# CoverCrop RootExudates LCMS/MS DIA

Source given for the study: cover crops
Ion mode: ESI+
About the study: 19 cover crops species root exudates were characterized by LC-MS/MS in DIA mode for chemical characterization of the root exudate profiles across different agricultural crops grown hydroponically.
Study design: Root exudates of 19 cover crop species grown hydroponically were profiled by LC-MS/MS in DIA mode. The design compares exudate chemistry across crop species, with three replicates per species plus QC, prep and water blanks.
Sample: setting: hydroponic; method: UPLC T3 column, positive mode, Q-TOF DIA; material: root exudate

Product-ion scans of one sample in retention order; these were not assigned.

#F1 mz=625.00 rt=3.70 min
	506.3311 100
	533.2609 59
	507.3344 25
	149.0235 22
	534.2632 16
	175.1184 16
	91.0546 14
	207.0661 14
	409.1104 12
	289.1623 12

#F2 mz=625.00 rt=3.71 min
	506.3316 100
	533.2612 78
	409.1109 29
	507.3342 25
	149.0238 24
	91.0544 23
	207.0663 21
	175.1189 21
	534.2637 21
	120.0813 18

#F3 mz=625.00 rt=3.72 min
	506.3308 100
	533.2613 81
	409.1108 61
	91.0546 48
	611.3074 39
	175.1186 36
	207.0662 35
	120.0810 34
	149.0237 29
	477.2317 28

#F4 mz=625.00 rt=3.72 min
	506.3303 100
	409.1111 84
	91.0545 70
	611.3070 68
	533.2605 63
	207.0661 58
	175.1188 53
	120.0811 53
	477.2312 44
	493.2995 41

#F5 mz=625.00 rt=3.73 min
	506.3307 100
	409.1113 47
	175.1189 47
	91.0546 47
	611.3066 45
	207.0666 43
	493.3007 41
	120.0812 39
	477.2303 39
	265.1050 34

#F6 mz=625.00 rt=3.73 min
	506.3312 100
	174.0557 29
	175.1187 28
	91.0546 25
	507.3344 24
	207.0665 23
	225.1129 23
	477.2313 23
	493.3001 21
	149.0241 20

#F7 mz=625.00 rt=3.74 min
	506.3315 100
	174.0552 34
	507.3337 25
	175.1189 24
	159.0317 21
	477.2313 20
	91.0543 18
	225.1121 17
	207.0664 16
	149.0239 16

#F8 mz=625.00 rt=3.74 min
	506.3314 100
	174.0553 48
	159.0318 29
	175.1185 28
	477.2305 27
	507.3340 24
	149.0240 22
	225.1125 21
	91.0541 18
	207.0653 18

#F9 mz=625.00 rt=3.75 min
	506.3313 100
	174.0557 73
	477.2312 54
	175.1192 48
	149.0241 43
	159.0322 41
	225.1127 34
	207.0660 33
	91.0545 31
	122.0970 27

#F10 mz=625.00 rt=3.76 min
	477.2311 100
	175.1189 78
	149.0238 73
	174.0560 73
	506.3309 71
	225.1127 59
	207.0660 53
	122.0974 46
	200.0717 42
	91.0544 42

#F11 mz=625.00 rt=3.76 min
	477.2310 100
	175.1188 78
	225.1124 69
	149.0238 62
	122.0966 50
	207.0660 45
	91.0547 43
	135.0810 40
	137.0604 39
	436.2228 37

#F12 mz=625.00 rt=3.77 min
	225.1129 100
	175.1187 65
	122.0965 64
	477.2311 56
	137.0602 50
	436.2222 46
	135.0806 44
	149.0241 44
	443.2983 41
	207.0660 39

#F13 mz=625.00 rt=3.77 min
	225.1129 100
	122.0967 68
	175.1189 50
	137.0604 44
	135.0814 41
	437.2331 40
	436.2232 38
	443.2980 36
	207.0663 32
	91.0546 30

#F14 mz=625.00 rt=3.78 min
	225.1127 100
	122.0968 91
	437.2352 79
	175.1190 60
	443.2978 48
	137.0601 42
	135.0812 42
	451.2152 38
	207.0663 37
	91.0547 36

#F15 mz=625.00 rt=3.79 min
	437.2356 100
	122.0966 52
	225.1125 42
	175.1188 40
	443.2988 31
	451.2162 28
	174.0551 25
	493.3005 24
	207.0661 24
	91.0546 23

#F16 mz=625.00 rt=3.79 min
	437.2357 100
	175.1185 25
	122.0966 24
	174.0555 23
	493.2990 22
	451.2150 22
	438.2394 20
	443.2980 18
	348.1679 17
	207.0660 15

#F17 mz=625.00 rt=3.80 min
	437.2362 100
	174.0554 20
	438.2397 20
	175.1188 16
	493.2997 16
	451.2151 15
	348.1676 15
	443.2977 14
	122.0966 13
	207.0663 10

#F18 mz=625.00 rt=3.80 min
	437.2356 100
	174.0554 20
	438.2390 20
	443.2975 15
	348.1675 15
	175.1182 12
	451.2149 11
	493.3002 9
	251.0921 9
	207.0655 8

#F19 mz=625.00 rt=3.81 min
	437.2361 100
	174.0557 19
	443.2982 19
	438.2398 18
	348.1679 14
	175.1191 12
	451.2161 9
	251.0922 7
	133.0878 7
	159.0323 7

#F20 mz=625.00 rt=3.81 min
	437.2359 100
	438.2399 19
	174.0553 19
	443.2977 17
	348.1678 13
	175.1186 10
	451.2145 7
	87.0793 7
	533.2602 6
	159.0319 6

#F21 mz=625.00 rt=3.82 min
	437.2360 100
	438.2397 19
	174.0556 18
	348.1671 13
	533.2609 12
	443.2986 11
	175.1187 9
	159.0316 7
	451.2149 7
	87.0794 7

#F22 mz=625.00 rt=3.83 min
	437.2361 100
	438.2394 20
	533.2615 19
	174.0555 19
	348.1679 14
	175.1187 8
	122.0966 7
	159.0318 7
	133.0869 7
	87.0794 7

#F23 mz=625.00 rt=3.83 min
	437.2363 100
	533.2616 22
	438.2401 19
	174.0553 19
	348.1674 14
	122.0967 11
	175.1190 8
	159.0321 7
	207.0660 7
	87.0795 7

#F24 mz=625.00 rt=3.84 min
	437.2357 100
	438.2393 20
	174.0552 19
	533.2606 15
	348.1672 13
	122.0966 11
	175.1186 8
	451.2161 7
	159.0317 6
	133.0870 6

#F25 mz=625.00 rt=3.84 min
	437.2358 100
	438.2393 19
	174.0556 16
	348.1670 12
	122.0967 7
	533.2607 7
	175.1186 7
	133.0875 7
	453.2101 6
	87.0792 6

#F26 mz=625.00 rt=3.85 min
	437.2360 100
	438.2396 19
	174.0556 12
	348.1676 9
	453.2108 6
	133.0870 6
	451.2155 5
	560.2709 5
	159.0318 5
	87.0793 4

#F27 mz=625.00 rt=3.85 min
	437.2359 100
	438.2393 19
	174.0552 13
	348.1670 9
	453.2097 6
	133.0867 6
	451.2151 6
	159.0318 5
	87.0792 5
	437.4473 4

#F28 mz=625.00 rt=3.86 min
	437.2357 100
	174.0551 20
	438.2393 19
	348.1672 15
	159.0316 8
	87.0794 7
	451.2150 7
	453.2096 6
	133.0862 6
	560.2711 4

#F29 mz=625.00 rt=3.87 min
	437.2357 100
	174.0552 33
	348.1671 25
	438.2394 19
	159.0318 13
	87.0792 13
	451.2151 8
	453.2101 6
	133.0867 6
	560.2707 5

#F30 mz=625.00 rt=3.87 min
	437.2359 100
	174.0553 56
	348.1670 42
	87.0793 22
	159.0317 20
	438.2397 19
	560.2708 10
	117.0589 10
	91.0543 10
	175.1181 10

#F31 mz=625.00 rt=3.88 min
	437.2359 100
	174.0555 93
	348.1671 69
	91.0546 39
	159.0320 34
	507.3155 32
	87.0795 31
	175.1181 27
	117.0584 26
	207.0665 23

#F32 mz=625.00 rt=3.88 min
	174.0553 100
	91.0542 95
	507.3152 89
	437.2342 75
	348.1668 72
	117.0590 61
	192.1023 59
	130.0636 58
	175.1189 56
	149.0236 53

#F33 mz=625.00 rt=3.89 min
	91.0544 100
	507.3154 84
	192.1021 70
	117.0588 64
	160.0757 55
	130.0635 53
	149.0240 50
	207.0658 49
	175.1188 48
	619.4152 46

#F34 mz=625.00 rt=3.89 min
	91.0543 100
	507.3151 98
	117.0584 86
	192.1020 81
	160.0761 70
	619.4154 55
	207.0659 51
	149.0237 49
	175.1186 48
	128.0516 42

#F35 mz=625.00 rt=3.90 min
	117.0583 100
	91.0544 96
	507.3157 94
	192.1020 82
	160.0759 73
	619.4158 54
	149.0239 46
	128.0520 45
	207.0660 42
	175.1188 42

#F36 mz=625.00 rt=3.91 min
	507.3153 100
	117.0583 75
	91.0543 71
	192.1024 70
	160.0761 48
	619.4150 48
	149.0238 41
	207.0659 38
	175.1189 36
	128.0524 35

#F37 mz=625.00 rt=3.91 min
	507.3158 100
	192.1024 58
	91.0546 54
	619.4151 37
	117.0583 35
	207.0658 29
	149.0232 29
	175.1187 25
	160.0762 24
	521.2574 24

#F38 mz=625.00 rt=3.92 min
	507.3149 100
	192.1021 52
	91.0544 50
	619.4150 35
	207.0653 25
	508.3183 24
	149.0235 23
	521.2564 22
	150.0912 20
	175.1182 18

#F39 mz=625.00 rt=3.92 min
	507.3145 100
	91.0542 70
	192.1022 50
	619.4139 40
	508.3179 26
	207.0661 24
	395.2147 24
	521.2570 22
	175.1184 21
	149.0231 21

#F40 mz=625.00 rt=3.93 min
	91.0545 100
	507.3150 94
	619.4149 53
	395.2154 40
	192.1018 38
	521.2562 25
	165.0699 24
	447.1837 24
	508.3179 23
	207.0658 22

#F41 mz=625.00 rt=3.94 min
	91.0545 100
	507.3152 90
	619.4148 77
	395.2150 51
	447.1827 38
	521.2563 30
	560.2709 26
	207.0657 25
	620.4181 24
	192.1023 24

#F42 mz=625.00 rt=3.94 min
	507.3151 100
	619.4152 100
	91.0545 81
	395.2151 50
	447.1836 48
	521.2570 39
	620.4187 33
	560.2702 31
	207.0664 29
	175.1185 26

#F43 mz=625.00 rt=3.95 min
	507.3149 100
	619.4155 91
	91.0546 52
	521.2569 45
	395.2156 38
	560.2700 33
	447.1834 32
	620.4172 28
	207.0661 27
	149.0238 24

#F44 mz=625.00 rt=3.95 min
	507.3155 100
	619.4156 71
	521.2567 45
	560.2697 30
	91.0544 30
	508.3182 25
	207.0655 23
	395.2155 23
	620.4191 22
	175.1182 21

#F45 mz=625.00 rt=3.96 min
	507.3148 100
	619.4152 53
	521.2570 33
	560.2693 27
	508.3183 25
	91.0543 22
	333.1886 22
	320.2217 18
	207.0658 18
	436.2232 17

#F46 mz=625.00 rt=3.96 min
	507.3151 100
	619.4153 54
	508.3185 25
	560.2702 24
	320.2221 20
	91.0545 20
	333.1885 20
	521.2571 18
	620.4188 18
	207.0654 15

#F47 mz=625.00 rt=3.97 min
	507.3153 100
	619.4146 45
	508.3181 25
	560.2703 22
	91.0544 19
	321.0947 18
	320.2218 17
	333.1884 17
	207.0658 15
	620.4180 14

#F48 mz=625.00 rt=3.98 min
	507.3149 100
	619.4155 38
	560.2701 26
	508.3174 25
	321.0950 24
	91.0545 20
	395.2146 16
	333.1883 15
	347.1678 14
	149.0237 13

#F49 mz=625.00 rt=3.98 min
	507.3156 100
	560.2701 58
	321.0950 36
	619.4151 34
	481.2618 34
	501.1967 28
	508.3188 25
	91.0545 22
	333.1882 20
	436.2223 20

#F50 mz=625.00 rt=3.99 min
	560.2700 100
	507.3151 92
	481.2621 77
	321.0950 48
	501.1966 46
	619.4152 37
	436.2233 36
	333.1888 29
	561.2732 27
	508.3184 23

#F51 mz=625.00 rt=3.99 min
	481.2624 100
	560.2704 70
	507.3155 66
	321.0953 41
	436.2234 34
	501.1974 33
	619.4155 30
	333.1887 29
	482.2669 21
	561.2742 19

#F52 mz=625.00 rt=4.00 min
	481.2621 100
	507.3156 60
	560.2708 32
	321.0951 32
	619.4155 25
	482.2661 21
	333.1885 20
	436.2231 20
	501.1982 16
	508.3185 15

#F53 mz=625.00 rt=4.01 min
	481.2619 100
	507.3155 67
	321.0951 28
	619.4152 27
	482.2661 21
	508.3182 18
	560.2709 14
	333.1884 12
	436.2234 10
	389.1823 9

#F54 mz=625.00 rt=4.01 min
	481.2624 100
	507.3155 65
	619.4156 27
	321.0954 23
	482.2664 21
	508.3189 16
	389.1825 11
	620.4186 8
	347.1681 8
	497.2369 8

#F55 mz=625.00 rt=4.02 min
	481.2623 100
	507.3156 52
	619.4160 25
	482.2660 21
	321.0949 19
	508.3185 13
	389.1819 11
	620.4186 8
	497.2358 8
	347.1675 7

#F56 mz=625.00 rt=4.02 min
	481.2620 100
	507.3153 44
	619.4155 27
	482.2654 20
	321.0950 19
	508.3183 11
	620.4180 9
	347.1670 9
	389.1825 8
	133.0875 8

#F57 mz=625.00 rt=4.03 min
	481.2619 100
	507.3154 42
	619.4152 30
	321.0947 22
	482.2655 21
	508.3176 10
	347.1679 10
	620.4182 10
	133.0873 7
	497.2364 7

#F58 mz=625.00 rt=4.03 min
	481.2618 100
	507.3150 35
	619.4152 27
	321.0948 26
	482.2654 21
	508.3181 9
	347.1682 9
	620.4177 9
	497.2366 7
	133.0870 7

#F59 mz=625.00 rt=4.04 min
	481.2618 100
	321.0949 24
	482.2654 20
	507.3148 19
	619.4147 18
	497.2351 7
	133.0867 7
	620.4176 6
	149.0236 5
	508.3182 5

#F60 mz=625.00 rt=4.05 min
	481.2619 100
	482.2654 21
	321.0948 21
	619.4151 13
	507.3150 12
	497.2354 7
	133.0865 7
	149.0235 4
	620.4184 4
	459.2798 4

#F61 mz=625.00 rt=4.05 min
	481.2619 100
	482.2654 21
	321.0949 21
	507.3152 14
	619.4149 12
	497.2360 7
	133.0866 7
	495.2412 6
	149.0233 4
	459.2799 4

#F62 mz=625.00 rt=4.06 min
	481.2620 100
	507.3153 26
	321.0947 24
	482.2656 20
	619.4142 15
	495.2421 8
	497.2363 7
	133.0867 7
	149.0238 6
	508.3186 6

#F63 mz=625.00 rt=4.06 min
	481.2617 100
	507.3151 64
	619.4144 31
	321.0948 29
	482.2650 21
	508.3177 15
	122.0964 14
	103.0544 13
	336.2252 12
	495.2420 12

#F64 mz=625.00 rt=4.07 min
	507.3154 100
	481.2621 63
	619.4148 50
	508.3181 24
	336.2255 23
	321.0952 22
	207.0662 18
	122.0968 18
	91.0545 17
	103.0543 17

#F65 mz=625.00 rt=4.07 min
	507.3151 100
	619.4141 69
	336.2261 54
	481.2618 29
	427.1937 27
	207.0660 26
	91.0543 25
	508.3181 24
	620.4179 21
	149.0237 19

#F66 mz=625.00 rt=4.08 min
	336.2256 100
	619.4133 74
	507.3147 62
	427.1939 38
	91.0543 31
	207.0653 30
	114.0922 30
	620.4177 23
	175.1179 22
	149.0235 21

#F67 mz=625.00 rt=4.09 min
	336.2260 100
	619.4136 55
	427.1939 41
	91.0543 29
	114.0922 26
	207.0655 21
	429.2335 21
	507.3148 21
	565.2842 20
	175.1184 18

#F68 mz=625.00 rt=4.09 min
	336.2258 100
	427.1938 69
	619.4131 54
	91.0543 41
	207.0661 28
	526.1323 26
	565.2825 25
	200.0710 25
	114.0926 24
	429.2329 24

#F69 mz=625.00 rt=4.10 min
	427.1938 100
	336.2257 70
	91.0546 55
	619.4127 54
	526.1318 50
	565.2838 38
	200.0709 36
	207.0658 33
	149.0235 32
	118.0653 29

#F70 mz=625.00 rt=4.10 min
	427.1941 100
	526.1324 79
	619.4139 69
	91.0543 67
	200.0708 47
	149.0234 45
	565.2830 44
	207.0657 43
	336.2253 36
	146.0605 33

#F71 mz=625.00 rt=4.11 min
	619.4146 100
	427.1944 65
	526.1325 63
	91.0544 49
	149.0234 49
	565.2831 43
	207.0656 39
	560.2700 36
	620.4173 36
	200.0712 32

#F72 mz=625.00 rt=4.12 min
	619.4153 100
	427.1941 40
	149.0235 34
	620.4181 33
	565.2839 31
	526.1322 29
	207.0664 29
	91.0544 27
	175.1187 22
	560.2706 21

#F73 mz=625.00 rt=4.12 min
	619.4149 100
	427.1940 42
	565.2831 38
	620.4177 34
	149.0237 31
	207.0662 28
	526.1321 26
	91.0546 24
	175.1182 21
	606.3827 19

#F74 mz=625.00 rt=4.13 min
	619.4142 100
	565.2831 75
	427.1937 47
	526.1317 47
	149.0241 44
	207.0659 40
	620.4171 35
	175.1182 33
	91.0547 30
	606.3847 28

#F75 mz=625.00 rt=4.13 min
	565.2831 100
	526.1318 71
	619.4139 56
	207.0658 44
	149.0238 38
	175.1183 35
	277.1056 32
	91.0546 31
	606.3836 31
	427.1938 27

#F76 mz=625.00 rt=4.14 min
	565.2833 100
	526.1320 81
	207.0661 61
	606.3840 49
	149.0238 49
	175.1184 44
	277.1054 44
	91.0544 43
	115.0546 35
	120.0815 35

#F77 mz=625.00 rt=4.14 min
	207.0660 100
	565.2831 98
	526.1330 88
	606.3835 83
	149.0242 81
	277.1054 74
	175.1183 71
	91.0543 66
	575.2100 60
	120.0815 59

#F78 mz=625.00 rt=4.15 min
	207.0657 100
	91.0547 79
	149.0237 79
	606.3839 78
	175.1181 71
	277.1054 63
	575.2097 61
	120.0818 60
	475.3256 57
	128.0614 56

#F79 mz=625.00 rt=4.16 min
	207.0658 100
	91.0544 74
	149.0233 73
	175.1189 71
	606.3841 69
	130.0514 68
	115.0545 67
	525.2873 62
	128.0623 61
	120.0814 61

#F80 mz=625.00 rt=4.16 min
	525.2878 100
	207.0654 52
	308.2220 48
	91.0544 40
	175.1183 40
	149.0235 38
	130.0509 37
	115.0544 37
	606.3838 36
	128.0614 35

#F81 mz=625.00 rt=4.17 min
	525.2881 100
	575.2106 27
	207.0655 25
	308.2220 23
	526.2908 23
	91.0543 20
	149.0236 20
	115.0545 19
	175.1181 18
	130.0505 17

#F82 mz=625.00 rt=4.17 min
	525.2885 100
	575.2108 29
	526.2917 23
	207.0660 15
	149.0237 12
	539.2672 11
	115.0543 11
	91.0546 11
	120.0815 11
	175.1185 11

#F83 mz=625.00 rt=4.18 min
	525.2883 100
	575.2104 24
	526.2918 24
	207.0659 11
	120.0812 10
	149.0240 9
	539.2675 9
	541.2621 8
	133.0887 8
	175.1182 8

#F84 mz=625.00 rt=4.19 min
	525.2885 100
	526.2919 22
	575.2103 15
	207.0659 10
	120.0813 10
	149.0239 8
	541.2629 8
	133.0867 7
	539.2677 7
	91.0543 6

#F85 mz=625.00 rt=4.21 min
	525.2880 100
	526.2916 22
	207.0661 8
	541.2614 8
	377.2137 8
	391.1942 7
	133.0869 7
	620.3987 6
	149.0234 6
	435.2196 6

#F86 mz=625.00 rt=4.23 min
	525.2885 100
	526.2923 22
	620.3997 11
	377.2151 11
	541.2625 9
	539.2687 8
	149.0240 8
	133.0874 8
	391.1941 8
	207.0657 7

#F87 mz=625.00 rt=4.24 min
	525.2881 100
	620.3995 27
	149.0237 27
	526.2912 23
	391.1939 18
	207.0659 17
	377.2144 16
	582.1587 15
	135.0815 13
	539.2675 13

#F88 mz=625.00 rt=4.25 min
	149.0237 100
	525.2881 90
	620.3993 67
	391.1937 47
	207.0657 45
	582.1580 43
	135.0811 35
	377.2143 35
	121.0290 33
	335.1108 30

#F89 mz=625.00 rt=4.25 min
	149.0236 100
	365.1209 74
	620.3992 55
	582.1588 43
	207.0661 37
	391.1946 35
	377.2143 34
	121.0287 34
	135.0808 30
	204.9809 24

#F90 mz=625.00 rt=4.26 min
	365.1206 100
	149.0234 58
	620.3989 26
	582.1581 22
	377.2141 20
	121.0287 20
	135.0804 18
	207.0655 18
	366.1239 18
	204.9809 15

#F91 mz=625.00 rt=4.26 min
	365.1211 100
	149.0236 31
	366.1246 19
	620.3990 14
	582.1578 11
	121.0286 11
	377.2145 10
	135.0807 10
	207.0660 9
	204.9810 8

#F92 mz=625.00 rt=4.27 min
	365.1208 100
	149.0236 27
	620.3989 13
	366.1227 13
	582.1583 10
	121.0286 9
	207.0662 7
	204.9810 6
	135.0807 6
	377.2143 6

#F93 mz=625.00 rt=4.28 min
	365.1211 100
	149.0235 17
	366.1254 12
	620.3996 9
	582.1584 8
	121.0287 6
	207.0659 5
	204.9809 4
	277.0684 4
	129.0542 4

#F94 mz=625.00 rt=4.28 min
	365.1211 100
	366.1241 15
	149.0235 12
	582.1581 8
	620.3994 8
	121.0287 4
	277.0684 3
	204.9810 3
	129.0532 3
	207.0658 3

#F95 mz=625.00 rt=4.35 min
	365.1206 100
	366.1250 16
	569.3140 11
	620.3989 6
	149.0235 3
	508.2996 3
	570.3171 3
	204.9807 2
	621.4023 2
	277.0689 2

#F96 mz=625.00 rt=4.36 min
	365.1212 100
	569.3145 46
	620.3993 28
	366.1252 18
	508.2996 16
	149.0236 13
	570.3177 12
	204.9813 10
	621.4030 9
	207.0663 6

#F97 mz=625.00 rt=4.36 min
	569.3147 100
	365.1210 82
	620.3995 66
	149.0237 31
	508.2995 31
	204.9810 24
	570.3176 24
	621.4029 21
	279.1194 14
	363.0687 14

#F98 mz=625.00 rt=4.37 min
	569.3143 100
	620.3990 66
	149.0235 35
	365.1210 31
	204.9811 28
	570.3176 25
	508.2994 23
	621.4031 22
	296.1480 17
	363.0684 16

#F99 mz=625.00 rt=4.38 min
	569.3140 100
	620.3989 46
	149.0237 27
	570.3174 26
	204.9807 21
	508.2989 18
	296.1471 16
	621.4023 15
	279.1194 14
	184.1330 14

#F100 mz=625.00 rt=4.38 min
	569.3140 100
	570.3172 25
	620.3991 24
	149.0237 16
	508.2989 15
	204.9809 13
	585.2884 12
	184.1334 11
	279.1199 10
	481.1319 10

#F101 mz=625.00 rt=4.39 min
	569.3146 100
	570.3179 25
	620.3997 17
	149.0236 12
	508.2997 12
	585.2887 11
	184.1337 11
	481.1323 11
	279.1196 10
	204.9812 9

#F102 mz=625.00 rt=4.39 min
	569.3143 100
	570.3170 25
	620.3994 23
	184.1334 16
	149.0237 13
	279.1201 13
	481.1319 12
	585.2885 11
	508.2991 10
	166.1228 8

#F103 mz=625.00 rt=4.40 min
	569.3138 100
	620.3987 47
	184.1333 34
	570.3168 25
	279.1185 19
	149.0235 17
	284.2222 16
	166.1227 16
	621.4016 15
	449.3086 13

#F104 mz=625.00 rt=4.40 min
	184.1334 100
	569.3141 83
	620.3994 79
	166.1229 47
	284.2227 45
	363.0688 33
	149.0235 32
	449.3096 28
	279.1178 27
	621.4023 26

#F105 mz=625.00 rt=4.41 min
	184.1334 100
	166.1227 48
	284.2225 45
	620.3989 34
	363.0690 33
	149.0237 25
	449.3091 20
	251.1277 19
	569.3137 18
	202.1440 17

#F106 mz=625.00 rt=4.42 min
	184.1333 100
	166.1227 48
	284.2221 44
	363.0686 35
	149.0236 25
	449.3095 21
	112.1122 17
	207.0652 17
	202.1435 16
	421.2409 15

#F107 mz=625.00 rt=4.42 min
	184.1334 100
	166.1228 47
	284.2222 46
	363.0688 43
	449.3091 37
	149.0235 33
	112.1120 29
	421.2410 29
	207.0657 24
	279.1171 19

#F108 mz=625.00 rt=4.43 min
	449.3092 100
	184.1330 88
	421.2404 67
	112.1123 52
	363.0684 45
	149.0235 43
	284.2221 41
	166.1224 40
	435.2197 39
	207.0657 38

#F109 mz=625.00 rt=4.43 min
	449.3096 100
	421.2407 46
	435.2201 31
	112.1121 30
	450.3126 24
	184.1339 24
	207.0655 23
	311.1827 23
	149.0237 22
	115.0546 19

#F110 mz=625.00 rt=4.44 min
	449.3096 100
	421.2408 37
	435.2196 33
	112.1120 28
	450.3122 24
	207.0658 21
	279.1182 18
	465.2682 17
	273.1675 17
	149.0236 16

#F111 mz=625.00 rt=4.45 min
	449.3092 100
	421.2409 38
	435.2198 37
	112.1120 36
	207.0659 27
	279.1190 24
	450.3118 23
	149.0238 20
	184.0749 20
	273.1679 19

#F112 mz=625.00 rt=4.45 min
	449.3094 100
	421.2408 62
	435.2199 52
	112.1123 50
	207.0657 41
	279.1180 41
	184.0747 34
	149.0239 30
	128.0615 30
	335.1113 29

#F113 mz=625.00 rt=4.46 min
	421.2408 100
	449.3092 83
	435.2202 64
	112.1122 59
	207.0656 54
	184.0749 51
	335.1104 43
	149.0234 41
	279.1194 41
	128.0620 40

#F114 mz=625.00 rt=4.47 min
	421.2416 100
	449.3091 81
	435.2205 68
	184.0755 67
	207.0660 62
	335.1109 54
	273.1680 51
	112.1122 46
	128.0618 42
	115.0544 40

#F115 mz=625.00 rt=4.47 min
	449.3088 100
	421.2406 67
	273.1678 62
	184.0755 55
	335.1107 52
	207.0655 51
	435.2198 48
	128.0623 37
	112.1124 36
	149.0234 33

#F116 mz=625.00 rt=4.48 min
	449.3088 100
	273.1673 71
	335.1109 67
	421.2402 54
	207.0658 46
	435.2203 41
	613.3394 40
	184.0752 38
	128.0615 33
	149.0232 33

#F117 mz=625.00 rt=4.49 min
	613.3401 100
	335.1104 95
	449.3094 91
	273.1677 90
	421.2408 78
	435.2200 52
	207.0654 51
	128.0616 43
	149.0237 41
	171.0807 39

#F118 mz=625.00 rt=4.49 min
	613.3401 100
	335.1104 57
	421.2407 55
	273.1674 54
	435.2193 37
	128.0622 29
	171.0809 28
	614.3434 28
	449.3091 28
	207.0655 27
